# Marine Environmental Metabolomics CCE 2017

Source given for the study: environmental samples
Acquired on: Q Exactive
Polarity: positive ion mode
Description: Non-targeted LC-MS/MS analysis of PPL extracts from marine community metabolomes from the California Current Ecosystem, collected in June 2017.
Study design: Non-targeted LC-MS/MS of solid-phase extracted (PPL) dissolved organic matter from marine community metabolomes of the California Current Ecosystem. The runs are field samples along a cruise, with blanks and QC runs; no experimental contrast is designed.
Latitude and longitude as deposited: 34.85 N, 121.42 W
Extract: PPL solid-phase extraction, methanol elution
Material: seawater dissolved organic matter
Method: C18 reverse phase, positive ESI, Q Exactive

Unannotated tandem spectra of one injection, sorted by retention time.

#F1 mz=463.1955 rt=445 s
strong (>30%): 463.199
medium (5-30%): 93.070 95.049 109.101 119.086 133.101 143.086 145.101 157.101 171.117 189.091 197.096 201.090 227.107 241.122 251.144 253.123 255.138 297.149 325.143 329.137 339.158 367.154 385.164 431.131 431.174 445.180 447.347

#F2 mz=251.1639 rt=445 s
strong (>30%): 107.086 135.080 137.096 149.096 173.132 177.091 187.148 191.143 233.154 251.164
medium (5-30%): 93.070 95.085 97.065 109.065 109.101 121.065 121.101 123.080 131.086 133.101 145.101 149.060 151.112 173.096 189.127 191.107 205.159 215.143

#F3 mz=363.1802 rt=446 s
strong (>30%): 257.154 271.133 285.149 299.164 303.159 317.175 345.170 363.180
medium (5-30%): 157.101 159.117 171.117 187.112 197.133 199.112 211.112 215.107 225.128 229.123 239.145 243.101 243.138 257.117 267.138 271.166 313.144 327.159 331.118 331.155

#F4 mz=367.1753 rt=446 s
strong (>30%): 157.101 159.117 171.117 173.096 183.117 187.112 201.091 201.128 215.106 229.087 229.122 233.118 243.138 247.132 257.118 261.149 271.132 275.128 289.107 289.143 303.159 307.154 317.138 321.170 331.154 335.148 349.164 367.173

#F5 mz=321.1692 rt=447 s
strong (>30%): 243.138 303.159 321.169
medium (5-30%): 105.070 109.065 119.086 145.101 157.101 159.081 161.097 171.117 173.096 173.133 187.112 197.133 201.091 201.128 215.107 215.143 229.122 243.101 247.132 257.154 261.111 261.149 275.164 285.148 289.144

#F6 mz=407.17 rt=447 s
strong (>30%): 407.168
medium (5-30%): 107.086 119.085 171.117 185.096 213.093 215.107 227.107 241.123 255.138 269.117 269.154 283.133 287.128 297.112 297.148 301.144 311.127 311.164 315.126 315.157 329.138 343.191 357.133 357.170 375.141 389.150 389.200

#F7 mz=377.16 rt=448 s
strong (>30%): 377.158
medium (5-30%): 87.044 157.102 171.117 183.117 211.113 213.128 225.128 229.122 239.107 243.139 253.122 257.117 271.135 271.168 281.153 285.113 299.128 299.164 313.179 317.139 327.159 331.156 331.187 345.132 345.172 359.148 359.186

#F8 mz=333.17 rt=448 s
strong (>30%): 157.102 315.159 333.169
medium (5-30%): 107.086 119.086 143.086 145.102 161.096 171.117 173.096 183.117 185.096 185.133 187.112 199.111 199.148 209.133 213.091 213.127 227.107 227.143 241.122 255.138 269.153 273.114 273.149 287.164 315.196

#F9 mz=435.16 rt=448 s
strong (>30%): 435.156
medium (5-30%): 83.049 107.086 123.080 145.101 157.101 209.133 237.127 255.138 265.122 269.154 279.138 283.133 283.170 297.148 311.134 311.162 315.159 325.143 329.175 339.160 357.171 371.185 385.167 389.197 399.179 403.133 417.193

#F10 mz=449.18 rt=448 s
strong (>30%): 449.178
medium (5-30%): 107.086 109.065 121.101 123.081 135.080 147.080 157.101 159.081 173.096 237.128 255.138 283.133 297.148 307.168 311.127 325.143 325.179 339.160 343.154 353.176 371.150 371.187 389.160 417.150 431.166 431.219 447.348

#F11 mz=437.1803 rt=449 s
strong (>30%): 437.183
medium (5-30%): 107.086 109.065 173.096 211.113 213.128 215.107 239.108 243.138 253.123 257.117 267.101 267.139 285.112 285.147 299.127 313.143 327.123 327.160 331.154 341.139 341.175 359.148 359.187 377.160 387.183 405.153 419.219

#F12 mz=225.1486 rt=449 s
strong (>30%): 85.029 123.117
medium (5-30%): 81.070 109.101 121.101 125.060 149.096 189.127 207.138
